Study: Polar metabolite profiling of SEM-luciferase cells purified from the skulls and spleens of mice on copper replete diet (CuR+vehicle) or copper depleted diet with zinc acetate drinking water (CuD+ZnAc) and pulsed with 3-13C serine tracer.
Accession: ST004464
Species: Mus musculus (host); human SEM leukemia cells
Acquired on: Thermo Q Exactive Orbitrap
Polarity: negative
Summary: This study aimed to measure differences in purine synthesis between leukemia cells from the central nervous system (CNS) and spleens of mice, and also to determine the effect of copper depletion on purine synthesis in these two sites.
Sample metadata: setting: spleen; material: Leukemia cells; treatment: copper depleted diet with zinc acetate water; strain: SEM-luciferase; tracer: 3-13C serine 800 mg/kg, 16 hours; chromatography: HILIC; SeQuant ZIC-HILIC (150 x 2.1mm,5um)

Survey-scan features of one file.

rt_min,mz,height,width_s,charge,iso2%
15.70,571.000,1.2e5,55,-,-
15.70,351.004,9.7e4,20,-,-
15.70,203.020,9.6e4,84,-,-
15.70,367.008,8.8e4,70,-,-
15.70,394.940,8.4e4,27,-,-
15.70,426.024,7.5e4,15,-,-
15.70,277.057,6.6e4,27,-,-
15.70,184.026,6.6e4,12,-,-
15.72,197.979,1.7e5,52,-,-
15.72,408.005,1.1e5,20,-,-
15.72,294.995,8.8e4,65,-,-
15.72,372.973,8.1e4,58,-,-
15.74,139.939,7.7e4,15,-,-
15.74,205.073,7.2e4,106,-,-
15.74,144.067,7.1e4,29,-,-
15.78,127.004,1.3e6,19,-,-
15.78,116.929,1.2e6,25,-,-
15.78,365.010,8.9e4,18,-,-
15.78,209.010,8.0e4,123,-,-
15.78,347.027,7.6e4,17,-,-
15.80,444.967,1.4e5,21,-,-
15.80,494.892,8.5e4,54,-,-
15.80,225.041,7.2e4,86,-,-
15.80,405.033,7.1e4,17,-,-
15.80,108.022,6.5e4,38,-,-
15.80,103.999,6.3e4,14,-,-
15.80,122.033,6.2e4,26,-,-
15.82,206.164,6.7e4,17,-,-
15.86,197.997,1.4e5,14,-,-
15.86,175.033,1.4e5,65,-,-
15.86,220.148,8.3e4,50,-,-
15.86,220.937,7.4e4,31,-,-
15.86,163.062,7.3e4,17,-,-
15.88,129.020,3.6e6,22,-,-
15.88,241.036,9.0e4,123,-,-
15.88,269.250,7.9e4,33,-,-
15.88,223.026,7.5e4,11,-,-
15.90,112.988,4.9e5,29,-,-
15.90,395.950,8.4e4,15,-,-
15.90,210.932,8.2e4,13,-,-
15.90,124.004,6.9e4,101,-,-
15.92,105.936,6.9e4,32,-,-
15.94,199.025,6.3e4,54,-,-
15.96,288.951,2.5e5,226,-,-
15.96,350.862,8.2e4,65,-,-
15.96,779.963,7.8e4,41,-,-
15.98,389.477,2.0e5,20,2,-
15.98,197.978,1.5e5,57,-,-
15.98,175.017,1.4e5,65,-,-
15.98,178.052,8.2e4,26,-,-
15.98,499.151,6.8e4,64,-,-
16.00,142.015,7.3e4,32,-,-
16.02,106.041,1.1e5,21,-,-
16.04,214.985,9.2e4,17,-,-
16.04,193.025,6.9e4,11,-,-
16.04,229.977,6.6e4,20,-,-
16.06,95.014,7.9e4,6,-,-
16.10,125.901,1.7e5,26,-,-
16.12,131.072,7.6e4,28,-,-
16.12,287.954,7.1e4,48,-,-
16.12,193.036,6.8e4,65,-,-
16.12,207.024,6.5e4,11,-,-
16.14,127.004,1.3e6,7,-,-
16.14,396.972,1.6e5,25,-,-
16.14,196.026,7.2e4,72,-,-
16.14,141.031,7.2e4,7,-,-
16.16,363.979,2.9e6,19,1,4
16.16,80.965,1.5e6,28,-,-
16.16,96.970,1.3e6,44,-,-
16.16,195.907,4.3e5,144,-,-
16.16,197.997,1.2e5,15,-,-
16.16,94.984,8.3e4,22,-,-
16.18,123.999,1.6e6,12,-,-
16.18,231.975,2.2e5,29,-,-
16.18,125.901,2.0e5,9,-,-
16.18,353.976,1.9e5,18,-,-
16.18,273.884,1.4e5,57,-,-
16.18,270.940,6.6e4,19,-,-
16.18,118.023,6.2e4,55,-,-
16.21,285.208,6.3e4,29,-,-
16.23,405.033,1.0e5,17,-,-
16.25,261.967,3.6e5,22,-,-
16.25,94.978,8.0e4,48,-,-
16.25,309.986,7.4e4,26,-,-
16.27,205.073,6.4e4,72,-,-
16.29,153.991,1.0e5,41,-,-
16.29,264.900,7.6e4,19,-,-
16.29,207.024,7.5e4,18,-,-
16.31,116.929,1.1e6,56,-,-
16.31,381.989,2.6e5,21,-,-
16.33,129.020,3.5e6,19,-,-
16.33,123.999,1.7e6,27,-,-
16.33,125.900,1.6e5,7,-,-
16.33,229.995,8.3e4,164,-,-
16.35,202.036,7.6e4,68,-,-
16.35,118.023,6.2e4,31,-,-
16.37,406.904,1.4e5,77,-,-
16.37,197.980,1.2e5,14,-,-
16.41,113.061,6.5e4,48,-,-
16.41,222.042,6.3e4,40,-,-
